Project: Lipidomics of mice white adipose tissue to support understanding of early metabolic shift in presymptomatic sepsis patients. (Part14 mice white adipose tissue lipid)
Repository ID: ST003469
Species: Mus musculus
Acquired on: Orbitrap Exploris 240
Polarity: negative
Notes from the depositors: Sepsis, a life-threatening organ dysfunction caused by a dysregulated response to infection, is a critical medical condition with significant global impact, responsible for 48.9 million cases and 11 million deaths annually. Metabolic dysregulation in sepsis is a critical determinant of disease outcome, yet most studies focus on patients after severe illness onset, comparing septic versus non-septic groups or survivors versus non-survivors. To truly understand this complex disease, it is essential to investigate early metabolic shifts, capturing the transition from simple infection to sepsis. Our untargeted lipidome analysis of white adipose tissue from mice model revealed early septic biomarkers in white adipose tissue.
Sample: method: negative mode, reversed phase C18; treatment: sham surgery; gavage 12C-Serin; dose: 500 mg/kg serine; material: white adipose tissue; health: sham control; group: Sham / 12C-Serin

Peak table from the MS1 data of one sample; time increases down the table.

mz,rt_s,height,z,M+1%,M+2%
999.093,547,1.3e5,1,76,-
727.107,547,7.4e4,1,61,53
970.202,547,6.2e4,1,85,75
775.596,548,3.5e5,1,53,15
996.095,548,1.9e5,1,96,-
1021.199,548,1.1e5,1,91,88
977.171,548,8.6e4,1,87,93
820.157,548,7.0e4,1,45,-
943.184,548,6.2e4,1,81,107
1027.159,548,6.1e4,-,-,-
817.157,548,1.6e5,-,-,-
1006.124,549,2.5e5,1,91,83
879.594,549,7.3e4,-,-,-
998.093,550,2.0e5,-,-,-
878.591,551,1.4e5,-,-,-
752.523,552,9.1e4,1,42,-
748.528,553,3.3e5,-,-,-
444.106,553,8.2e4,-,-,-
749.531,555,1.6e5,1,29,-
209.834,556,2.4e5,-,-,-
219.892,556,1.8e5,-,-,-
212.911,556,1.4e5,-,-,-
227.796,556,6.0e4,-,-,-
908.518,558,6.2e4,1,51,-
776.322,558,6.1e4,-,-,-
846.547,558,1.1e5,1,55,19
416.074,558,9.8e4,-,-,-
698.293,566,1.4e5,1,40,88
228.846,566,7.9e4,-,-,-
352.853,569,2.0e5,-,-,-
212.911,569,1.8e5,-,-,-
273.827,569,1.1e5,-,-,-
225.798,569,1.0e5,-,-,-
220.814,569,9.4e4,-,-,-
275.824,569,8.7e4,-,-,-
482.811,569,7.5e4,-,-,-
252.927,569,7.2e4,-,-,-
698.513,571,4.4e5,1,41,13
1085.128,572,7.2e4,-,-,-
351.941,572,6.2e4,-,-,-
1086.128,573,8.3e4,-,-,-
203.087,574,1.7e5,-,-,-
223.886,574,6.8e4,-,-,-
203.074,574,6.0e4,-,-,-
993.113,574,5.9e4,1,80,-
1087.128,575,7.7e4,1,62,51
933.216,575,7.0e4,1,79,82
994.185,575,6.5e4,1,83,-
996.096,575,2.8e5,1,85,-
990.165,575,1.7e5,1,77,61
968.113,575,1.1e5,1,59,-
960.079,576,4.0e5,1,83,-
998.093,576,3.2e5,1,62,41
817.157,576,2.2e5,1,73,78
728.523,576,1.5e5,1,43,-
934.533,576,8.7e4,1,54,-
1006.125,577,3.0e5,1,76,80
872.563,577,1.8e5,1,52,-
977.171,577,1.2e5,1,87,71
203.082,577,7.8e4,-,-,-
801.612,577,6.8e4,1,64,-
728.108,577,6.0e4,-,-,-
996.187,577,5.9e4,1,70,-
794.547,577,5.8e4,-,-,-
943.183,577,1.1e5,1,88,92
907.206,577,1.0e5,1,70,53
921.149,577,6.3e4,1,63,-
201.802,578,1.3e5,-,-,-
995.111,578,7.6e4,-,-,-
972.203,578,6.4e4,-,-,-
1021.200,579,1.8e5,1,83,66
727.107,579,9.8e4,-,-,-
946.183,579,8.4e4,1,68,-
1048.014,579,1.4e5,-,-,-
1046.016,581,9.2e4,-,-,-
727.309,585,1.4e5,-,-,-
653.479,585,6.9e4,-,-,-
661.369,587,2.3e5,1,46,-
599.500,587,2.2e5,1,44,-
725.312,587,1.3e5,-,-,-
726.307,587,3.0e5,-,-,-
734.338,587,1.3e5,-,-,-
728.304,587,1.2e5,-,-,-
736.337,587,8.7e4,1,44,-
724.528,587,8.4e4,1,53,-
672.401,587,6.4e4,-,-,-
572.481,588,3.0e5,1,45,32
212.911,588,9.0e4,-,-,-
663.367,589,1.7e5,1,33,21
681.427,589,8.1e4,1,42,-
697.345,589,7.9e4,-,-,-
673.396,589,5.8e4,1,47,-
671.398,589,1.4e5,-,-,-
650.497,589,1.2e5,-,-,-
255.822,590,1.9e5,-,-,-
858.526,590,7.3e4,-,-,-
977.152,592,5.9e4,-,-,-
1058.042,593,1.0e5,1,66,-
922.578,593,9.7e4,1,56,27
349.944,594,8.9e4,-,-,-
964.120,594,8.9e4,1,73,70
984.549,594,6.0e4,-,-,-
986.046,595,1.2e5,1,79,103
982.045,595,9.6e4,1,85,-
963.119,595,8.6e4,-,-,-
1048.013,595,3.3e5,1,70,62
1046.015,595,2.4e5,1,97,-
803.105,595,2.1e5,1,71,60
984.042,595,1.1e5,1,59,-
1057.044,595,1.0e5,-,-,-
1056.043,595,9.3e4,-,-,-
1035.986,595,9.0e4,1,69,-
996.077,595,7.1e4,1,95,87
1060.048,595,6.1e4,-,-,-
1037.983,596,1.0e5,1,76,88
1037.120,596,7.8e4,1,87,92
618.786,598,6.9e4,-,-,-
747.316,601,7.0e4,-,-,-
653.480,602,9.6e4,1,53,-
734.338,602,2.2e5,1,41,70
721.468,602,7.1e4,-,-,-
212.911,606,1.0e5,-,-,-
225.798,606,8.1e4,-,-,-
244.895,606,7.1e4,-,-,-
339.916,606,7.3e4,-,-,-
305.936,610,1.4e5,-,-,-
1082.121,610,6.8e4,1,81,95
1021.184,610,6.2e4,-,-,-
1136.066,612,6.2e4,-,-,-
315.965,612,5.8e4,-,-,-
221.889,612,1.9e5,-,-,-
766.539,612,7.5e4,1,48,-
1092.059,613,7.5e4,-,-,-
265.850,613,6.9e4,-,-,-
1139.065,613,6.0e4,-,-,-
1100.089,614,1.1e5,1,84,-
307.898,614,6.9e4,-,-,-
1007.165,615,1.3e5,1,83,71
297.869,615,1.1e5,-,-,-
1072.095,615,9.7e4,1,90,106
915.562,615,7.2e4,-,-,-
804.106,615,6.9e4,-,-,-
1140.062,615,6.2e4,1,68,-
1093.059,615,6.2e4,-,-,-
893.155,616,2.5e5,-,-,-
875.144,616,1.9e5,1,84,60
895.154,616,1.7e5,1,59,34
204.974,616,1.5e5,-,-,-
1102.088,616,1.2e5,1,78,54
1138.063,616,8.9e4,-,-,-
1036.117,616,6.7e4,1,93,100
1159.497,616,6.7e4,-,-,-
956.537,616,6.4e4,1,66,-
883.556,616,6.4e4,-,-,-
1091.061,616,6.4e4,-,-,-
1097.528,616,6.2e4,-,-,-
960.549,616,4.2e5,1,53,16
502.138,616,2.8e5,1,29,-
966.565,616,2.2e5,-,-,-
608.526,616,1.4e5,1,38,-
1079.188,616,1.0e5,1,69,103
1021.517,616,1.0e5,-,-,-
805.104,616,7.1e4,1,41,-
344.885,616,6.6e4,-,-,-
965.194,617,4.1e5,1,90,89
820.562,617,2.6e5,1,50,46
1035.565,617,9.7e4,1,50,-
1089.506,617,9.3e4,-,-,-
803.106,617,9.1e4,-,-,-
950.525,617,8.6e4,1,40,-
889.553,617,7.6e4,1,77,-
944.571,617,7.2e4,-,-,-
1044.510,617,6.7e4,1,71,-
1034.554,617,6.5e4,-,-,-
1028.536,618,2.5e5,1,63,20
894.155,618,1.8e5,-,-,-
271.921,618,1.7e5,-,-,-
847.581,618,1.2e5,-,-,-
274.960,618,7.1e4,-,-,-
982.539,618,6.9e4,1,62,-
217.850,618,6.0e4,-,-,-
221.025,618,4.3e5,1,9,-
493.242,618,3.7e5,-,-,-
882.553,618,1.3e5,-,-,-
1090.507,618,1.1e5,1,48,-
626.253,618,8.7e4,-,-,-
1022.521,618,5.8e4,-,-,-
299.002,619,3.5e5,-,-,-
512.166,619,1.8e5,-,-,-
1096.525,619,1.2e5,-,-,-
967.569,619,1.2e5,-,-,-
914.553,619,9.0e4,-,-,-
1018.509,619,6.2e4,-,-,-
1157.493,619,5.8e4,-,-,-
514.164,619,7.4e4,-,-,-
800.340,619,6.3e4,-,-,-
323.997,619,6.0e4,-,-,-
955.121,619,5.9e4,-,-,-
263.889,620,2.3e5,-,-,-
504.135,620,2.0e5,-,-,-
207.976,620,1.4e5,-,-,-
888.550,620,1.0e5,-,-,-
494.245,620,9.7e4,-,-,-
1158.496,620,7.9e4,-,-,-
848.584,620,6.4e4,-,-,-
456.132,620,6.0e4,-,-,-
522.195,621,9.0e4,-,-,-
310.905,621,7.8e4,-,-,-
271.007,621,6.6e4,-,-,-
318.937,622,8.9e4,-,-,-
307.936,622,7.7e4,-,-,-
828.340,622,7.1e4,-,-,-
1140.155,622,6.3e4,-,-,-
281.950,622,5.9e4,-,-,-
794.332,622,1.4e5,-,-,-
231.871,622,9.8e4,-,-,-
770.383,622,9.0e4,1,54,41
607.328,622,8.5e4,-,-,-
219.863,622,7.6e4,-,-,-
1029.157,623,1.9e5,1,52,31
796.330,623,1.2e5,1,54,43
746.487,623,1.1e5,-,-,-
756.320,623,1.0e5,-,-,-
669.467,623,9.1e4,-,-,-
805.363,623,7.8e4,-,-,-
491.359,623,7.4e4,-,-,-
814.390,623,7.1e4,1,44,-
273.918,623,6.9e4,-,-,-
784.511,623,6.5e4,-,-,-
830.339,623,5.8e4,-,-,-
747.484,623,4.9e5,1,37,10
678.499,623,1.7e5,-,-,-
492.109,623,1.6e5,-,-,-
283.856,623,8.4e4,-,-,-
220.845,623,7.2e4,-,-,-
259.816,623,7.1e4,-,-,-
953.122,623,7.0e4,-,-,-
751.458,624,3.5e5,1,41,15
856.606,624,2.5e5,1,51,-
773.331,624,1.5e5,1,59,69
795.465,624,1.3e5,1,43,-
795.334,624,8.3e4,-,-,-
758.358,624,6.5e4,-,-,-
755.322,625,2.5e5,-,-,-
804.362,625,1.4e5,-,-,-
748.329,625,1.0e5,1,50,-
806.359,625,9.3e4,-,-,-
1141.153,625,5.8e4,-,-,-
696.486,625,1.0e5,1,40,-
936.110,628,1.4e5,1,84,93
917.186,628,1.4e5,1,85,61
486.881,628,5.9e4,-,-,-
926.080,629,2.4e5,1,59,85
918.051,629,8.0e4,1,44,-
939.109,629,6.9e4,1,80,-
1086.128,630,9.4e4,1,82,-
988.045,631,2.8e5,1,82,63
922.078,631,1.6e5,-,-,-
924.076,631,1.5e5,1,87,-
1006.125,631,1.3e5,1,79,86
977.156,631,1.2e5,1,68,-
661.490,631,6.9e4,-,-,-
978.018,631,6.7e4,-,-,-
700.804,631,6.3e4,-,-,-
986.048,631,2.3e5,1,88,-
996.083,631,1.6e5,1,75,96
903.152,631,1.4e5,1,60,67
933.107,631,8.7e4,1,70,-
932.106,631,7.7e4,-,-,-
666.004,631,7.0e4,-,-,-
662.988,631,6.4e4,-,-,-
1085.128,632,6.5e4,-,-,-
300.902,632,6.1e4,-,-,-
554.869,632,5.9e4,-,-,-
923.079,633,1.2e5,-,-,-
654.808,633,9.0e4,-,-,-
908.208,633,8.1e4,1,72,-
593.122,633,7.7e4,-,-,-
979.156,633,7.2e4,-,-,-
557.816,633,7.0e4,-,-,-
1143.086,633,4.3e5,1,101,78
461.116,633,7.2e4,-,-,-
524.849,633,6.2e4,-,-,-
1101.213,634,2.6e5,-,-,-
1102.116,634,2.2e5,-,-,-
1140.227,634,1.4e5,1,68,-
1152.123,634,1.1e5,-,-,-
1022.215,634,9.7e4,-,-,-
817.157,634,9.5e4,-,-,-
1169.116,634,9.0e4,-,-,-
1146.200,634,7.7e4,-,-,-
1069.146,634,6.2e4,-,-,-
1166.122,635,3.6e5,1,76,-
203.087,635,3.3e5,-,-,-
1140.084,635,2.9e5,-,-,-
1112.105,635,2.8e5,-,-,-
1051.250,635,2.6e5,-,-,-
1054.247,635,1.5e5,-,-,-
203.074,635,1.3e5,-,-,-
1150.122,635,1.2e5,-,-,-
1208.168,635,1.1e5,-,-,-
201.071,635,9.6e4,-,-,-
660.990,635,9.4e4,-,-,-
1192.157,635,8.2e4,-,-,-
1115.222,635,8.2e4,-,-,-
586.819,635,7.9e4,-,-,-
1116.056,635,7.6e4,-,-,-
656.542,635,7.5e4,-,-,-
1134.125,635,7.4e4,-,-,-
1194.157,635,7.0e4,-,-,-
378.858,635,6.3e4,-,-,-
819.156,635,6.0e4,-,-,-
1113.219,635,5.8e4,-,-,-
224.028,635,1.6e5,-,-,-
1153.127,635,1.6e5,1,46,-
1132.121,635,1.4e5,-,-,-
729.177,635,9.5e4,-,-,-
1070.144,635,9.5e4,-,-,-
1123.176,635,9.3e4,-,-,-
661.989,635,9.2e4,-,-,-
1109.185,635,8.1e4,-,-,-
1070.217,635,7.8e4,-,-,-
803.196,635,7.6e4,-,-,-
1068.220,635,7.3e4,-,-,-
340.203,635,7.1e4,-,-,-
387.097,636,4.4e5,1,30,21
1164.122,636,2.6e5,1,98,-
1175.151,636,1.7e5,1,69,53
1139.145,636,1.2e5,-,-,-
1158.149,636,1.2e5,-,-,-
789.612,636,1.1e5,-,-,-
897.500,636,1.1e5,-,-,-
1163.203,636,1.1e5,-,-,-
1147.199,636,9.5e4,-,-,-
1138.232,636,9.4e4,-,-,-
1161.151,636,7.4e4,-,-,-
227.494,636,7.2e4,-,-,-
864.507,636,6.5e4,-,-,-
1103.117,637,2.3e5,-,-,-
240.059,637,2.1e5,-,-,-
1174.152,637,1.5e5,-,-,-
1137.246,637,1.2e5,-,-,-
1071.143,637,1.1e5,1,52,56
1193.157,637,1.1e5,-,-,-
1206.169,637,8.8e4,1,100,-
316.887,637,8.2e4,-,-,-
1093.240,637,4.5e5,1,109,-
1141.084,637,3.4e5,-,-,-
1053.249,637,3.0e5,-,-,-
1129.108,637,2.9e5,1,87,71
1052.250,637,2.7e5,-,-,-
297.047,637,1.9e5,-,-,-
1139.231,637,1.8e5,-,-,-
1138.241,637,1.4e5,-,-,-
1151.122,637,1.2e5,-,-,-
1112.148,637,1.2e5,-,-,-
1069.219,637,1.2e5,-,-,-
1145.198,637,9.7e4,-,-,-
1055.245,637,9.6e4,-,-,-
1209.166,637,9.2e4,-,-,-
903.517,637,8.2e4,-,-,-
1102.212,637,8.0e4,-,-,-
1149.125,637,7.9e4,-,-,-
1071.216,637,6.8e4,-,-,-
834.526,638,2.2e5,1,54,-
1168.118,638,2.0e5,-,-,-
1128.112,638,1.9e5,-,-,-
896.496,638,1.9e5,-,-,-
1113.149,638,1.8e5,-,-,-
1182.127,638,1.6e5,1,73,103
1137.145,638,1.3e5,1,74,-
241.057,638,1.3e5,-,-,-
1147.081,638,1.2e5,-,-,-
1159.150,638,1.2e5,1,97,-
1133.122,638,9.5e4,-,-,-
1164.201,638,9.4e4,1,95,-
666.504,638,8.5e4,1,55,-
1142.223,638,7.2e4,-,-,-
1162.141,638,6.5e4,-,-,-
1249.217,638,6.5e4,-,-,-
225.025,639,9.8e4,-,-,-
1155.134,639,8.4e4,-,-,-
421.841,639,7.2e4,-,-,-
964.484,639,1.3e5,1,52,-
902.514,639,9.3e4,-,-,-
706.821,639,6.4e4,-,-,-
1127.107,641,1.2e5,-,-,-
1148.121,641,7.1e4,-,-,-
557.815,641,6.9e4,-,-,-
792.553,646,1.2e5,1,46,17
965.195,647,6.9e4,-,-,-
893.155,649,7.1e4,1,81,77
1136.064,649,6.8e4,1,81,-
339.916,649,6.2e4,-,-,-
1138.064,650,8.2e4,1,77,-
966.196,650,6.4e4,1,87,-
341.913,651,6.0e4,-,-,-
349.944,651,7.6e4,-,-,-
200.859,653,5.9e4,-,-,-
754.321,657,6.2e4,1,51,-
